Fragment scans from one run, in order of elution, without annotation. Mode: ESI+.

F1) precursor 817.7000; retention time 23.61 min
STRONG, above 30% of base peak: 184.0508 | MEDIUM, 10-30%: 185.0630 / 186.0383 / 799.7758 | WEAK, below 10%: 761.6165 / 774.4579

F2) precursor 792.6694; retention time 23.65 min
STRONG, above 30% of base peak: 184.0733 / 262.2528 / 264.2685 | MEDIUM, 10-30%: 250.2529 / 280.2634 | WEAK, below 10%: 185.0770 / 186.0776 / 252.2686 / 282.2790 / 368.3884 / 612.6089 / 614.6236 / 630.6191 / 667.6200

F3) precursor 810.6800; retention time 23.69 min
STRONG, above 30% of base peak: 184.0733 / 627.5889 | MEDIUM, 10-30%: 146.9818 / 626.5835 / 751.5812 | WEAK, below 10%: 124.9998 / 262.2522 / 264.2679 / 750.5750

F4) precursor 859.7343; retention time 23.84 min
STRONG, above 30% of base peak: 474.3370 / 475.3790 / 841.7672 | MEDIUM, 10-30%: 184.0414 / 385.3273 / 386.3856 / 718.6459 / 800.7908 / 801.7051 / 829.9341 | WEAK, below 10%: 589.0815 / 604.5789 / 621.4705 / 676.6684 / 745.7109 / 799.7133 / 816.6224 / 831.2053

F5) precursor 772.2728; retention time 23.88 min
STRONG, above 30% of base peak: 149.0448 / 221.0844 / 225.0428 / 239.0949 / 281.0508 / 299.0615 | MEDIUM, 10-30%: 207.0321 / 295.1031 / 355.0695 | WEAK, below 10%: 147.0656 / 167.0555 / 184.0732 / 209.0113 / 285.0090 / 313.1132 / 359.0288 / 369.1220

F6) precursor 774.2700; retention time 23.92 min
STRONG, above 30% of base peak: 149.0448 / 184.0732 / 221.0844 / 225.0428 / 239.0948 / 295.1033 | MEDIUM, 10-30%: 222.0845 / 223.0804 / 227.0394 / 281.0506 / 296.1037 / 297.1005 / 299.0616 / 369.1212 / 371.1202 | WEAK, below 10%: 226.0425 / 240.0958 / 283.0484

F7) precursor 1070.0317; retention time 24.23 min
STRONG, above 30% of base peak: 465.5472 / 466.5504 / 627.1873 / 627.7960 / 725.7186 / 815.0073 / 837.7896 / 905.7914 / 1011.0016 / 1052.8999 | MEDIUM, 10-30%: 346.2293 / 634.7590 / 723.5131 / 724.5565 / 762.7608 / 788.6439 / 919.8478 / 930.0763

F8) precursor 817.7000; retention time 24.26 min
STRONG, above 30% of base peak: 184.0429 | MEDIUM, 10-30%: 185.0400 / 186.0452 / 799.7916 | WEAK, below 10%: 799.1893

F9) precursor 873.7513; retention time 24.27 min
STRONG, above 30% of base peak: 815.6329 / 856.0334 / 873.7604 | MEDIUM, 10-30%: 184.1414 / 268.2712 / 594.3789 / 690.6255 / 789.7651 / 797.4744 / 813.9205 / 814.7567 / 838.0052 | WEAK, below 10%: 599.6355 / 742.9438 / 816.3072 / 817.7031 / 838.8047 / 856.8087

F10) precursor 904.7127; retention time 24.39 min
STRONG, above 30% of base peak: 184.0564 / 844.6788 / 845.6530 | WEAK, below 10%: 554.4158 / 592.5782 / 720.7832 / 721.6531 / 838.6875 / 843.5740 / 846.8071 / 887.7428 / 904.7194

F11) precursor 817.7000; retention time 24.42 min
STRONG, above 30% of base peak: 184.0928 / 799.8258 | MEDIUM, 10-30%: 185.0764 | WEAK, below 10%: 186.1099

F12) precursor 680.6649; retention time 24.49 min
STRONG, above 30% of base peak: 604.7085 / 622.5482 / 662.7135 | WEAK, below 10%: 242.2962 / 294.3415 / 316.2301 / 330.2950 / 398.6884 / 415.3978 / 422.4859 / 435.4214 / 436.2818 / 533.3493 / 620.5950 / 624.6812 / 626.6530 / 644.7832 / 663.3500

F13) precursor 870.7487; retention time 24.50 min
STRONG, above 30% of base peak: 794.7440 / 812.6817 | MEDIUM, 10-30%: 184.0498 / 632.7034 | WEAK, below 10%: 650.7520 / 870.7471

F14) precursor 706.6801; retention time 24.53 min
STRONG, above 30% of base peak: 184.0731 / 337.2351 / 453.2154 / 454.2255 / 580.3634 | MEDIUM, 10-30%: 128.8618 / 130.8472 / 166.8997 / 182.2125 / 264.2690 / 338.2392 / 383.8749 / 418.8520 / 558.5823 / 579.3523 / 653.9184 / 661.8225 / 669.0314

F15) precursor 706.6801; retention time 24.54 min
STRONG, above 30% of base peak: 580.4177 / 648.6189 / 706.6712 | MEDIUM, 10-30%: 337.3026 / 579.2698 / 630.7014 / 688.6920 / 689.6219 | WEAK, below 10%: 184.1628 / 328.3155 / 338.3187 / 339.3799 / 453.2841 / 454.3965 / 581.5560 / 646.6791 / 649.3701 / 651.1058

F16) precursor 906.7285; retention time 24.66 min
STRONG, above 30% of base peak: 184.0003 / 906.7200 | MEDIUM, 10-30%: 592.5024 / 824.5942 / 838.7041 / 846.6990 / 848.7355 | WEAK, below 10%: 184.9725 / 355.0711 / 429.0566 / 554.3773 / 577.5858 / 627.4387 / 723.7581 / 821.6957 / 847.6665 / 871.2830 / 888.7466

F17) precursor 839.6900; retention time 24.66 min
STRONG, above 30% of base peak: 656.6293 / 780.6232 | MEDIUM, 10-30%: 146.9818 | WEAK, below 10%: 184.0733 / 634.6492 / 655.6172 / 779.6096 / 839.6976

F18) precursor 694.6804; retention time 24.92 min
STRONG, above 30% of base peak: 618.7192 / 636.7319 / 676.7763 | WEAK, below 10%: 309.3869 / 326.1561 / 346.3400 / 488.4037 / 549.4812 / 553.6170 / 570.4596 / 606.5961 / 607.5012 / 609.6688 / 635.6922 / 637.7408 / 658.8790 / 659.7169 / 677.5679

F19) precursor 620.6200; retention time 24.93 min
STRONG, above 30% of base peak: 264.2686 / 265.2719 | MEDIUM, 10-30%: 250.2527 / 251.2561 / 252.2699 / 253.2718 / 266.2740 / 282.2789 / 283.2825 / 602.6210 | WEAK, below 10%: 95.0854 / 268.2631 / 269.2673 / 284.2847 / 354.3729 / 355.3762 / 601.6110 / 620.6271

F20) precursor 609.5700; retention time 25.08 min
STRONG, above 30% of base peak: 267.2383 / 268.2476 / 591.6817 | MEDIUM, 10-30%: 151.1243 / 249.2365 / 269.2426 | WEAK, below 10%: 138.1340 / 152.1991 / 153.0883 / 165.1252 / 193.2301 / 194.2329 / 251.2485 / 285.3160 / 323.3608 / 324.3793 / 326.3735 / 590.7469

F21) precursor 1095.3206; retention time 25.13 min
STRONG, above 30% of base peak: 785.6581 / 786.6610 / 814.6146 | MEDIUM, 10-30%: 430.3049 / 751.5739 / 787.6110 / 788.5988 / 813.5203 / 815.6348 / 895.3988 / 929.1970 / 1011.6915 / 1036.1410 / 1037.1434 / 1037.9971 / 1039.0741 / 1077.9542 / 1079.0037

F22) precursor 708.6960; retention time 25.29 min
STRONG, above 30% of base peak: 632.6498 / 650.6264 | WEAK, below 10%: 393.4099 / 435.4475 / 517.5662 / 519.5928 / 536.9959 / 652.0129 / 653.2758 / 663.1757 / 673.3383 / 690.6402

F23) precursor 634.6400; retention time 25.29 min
STRONG, above 30% of base peak: 264.2687 / 265.2721 | MEDIUM, 10-30%: 253.2721 / 266.2744 / 282.2790 / 283.2825 / 616.6368 | WEAK, below 10%: 252.2687 / 254.2756 / 284.2847 / 368.3885 / 369.3918 / 634.6420

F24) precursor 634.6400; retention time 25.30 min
STRONG, above 30% of base peak: 264.2625 / 265.2467 / 616.6582 | MEDIUM, 10-30%: 266.2481 / 604.6385 / 615.8322 | WEAK, below 10%: 282.2413 / 283.2608 / 284.2693 / 368.3706 / 369.3912 / 370.3838 / 603.6686 / 614.8323

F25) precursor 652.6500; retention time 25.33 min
STRONG, above 30% of base peak: 634.6500 | MEDIUM, 10-30%: 280.3000 / 298.3102 | WEAK, below 10%: 117.1151 / 216.1548 / 264.2672 / 265.2725 / 268.2984 / 282.3154 / 284.2959 / 316.3206 / 354.3722 / 396.1402 / 436.0890 / 464.6866 / 616.6357 / 622.9203 / 642.3672

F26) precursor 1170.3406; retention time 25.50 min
STRONG, above 30% of base peak: 1086.6882 / 1111.7126 / 1112.9369 / 1153.0873 | MEDIUM, 10-30%: 481.4946 / 493.5220 / 503.5704 / 719.5931 / 822.7348 / 836.9061 / 837.6929 / 1028.9854 / 1066.1174 / 1089.0897 / 1107.8517 / 1109.1873 / 1127.3375 / 1129.7949

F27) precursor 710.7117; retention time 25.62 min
STRONG, above 30% of base peak: 327.2923 / 411.3277 / 437.3604 / 523.4470 / 551.5314 / 652.6060 / 692.7368 / 693.7672 | MEDIUM, 10-30%: 311.3263 / 325.3506 / 341.2530 / 343.3109 / 407.4236 / 409.4351 / 439.4250 / 465.4440 / 467.5566 / 605.5164

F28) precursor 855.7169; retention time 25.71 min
STRONG, above 30% of base peak: 146.9819 / 184.0733 / 650.6542 / 796.6254 | MEDIUM, 10-30%: 672.6348 | WEAK, below 10%: 132.9155 / 141.0620 / 173.2090 / 185.0746 / 234.9514 / 293.2137 / 385.2683 / 437.6838 / 554.0673 / 573.7938 / 594.2654 / 770.5509 / 795.6451

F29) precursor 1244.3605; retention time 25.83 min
STRONG, above 30% of base peak: 987.8557 / 1008.0146 / 1043.7692 / 1113.0917 / 1139.6440 / 1159.8440 / 1182.9922 / 1185.5597 / 1186.7369 / 1208.7710 / 1210.3192 / 1213.8749 / 1227.2177 / 1228.1827 | MEDIUM, 10-30%: 850.2719 / 1024.7008 / 1056.2310 / 1160.8633

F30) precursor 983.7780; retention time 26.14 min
STRONG, above 30% of base peak: 898.8529 | MEDIUM, 10-30%: 923.9073 / 925.7570 / 965.8114 | WEAK, below 10%: 731.5867 / 821.7744 / 822.9103 / 869.8806 / 871.7165 / 896.2501 / 910.0997 / 922.0112 / 951.6210 / 952.7443 / 966.7119

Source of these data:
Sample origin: Homo sapiens
MS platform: LTQ Velos ETD
Sample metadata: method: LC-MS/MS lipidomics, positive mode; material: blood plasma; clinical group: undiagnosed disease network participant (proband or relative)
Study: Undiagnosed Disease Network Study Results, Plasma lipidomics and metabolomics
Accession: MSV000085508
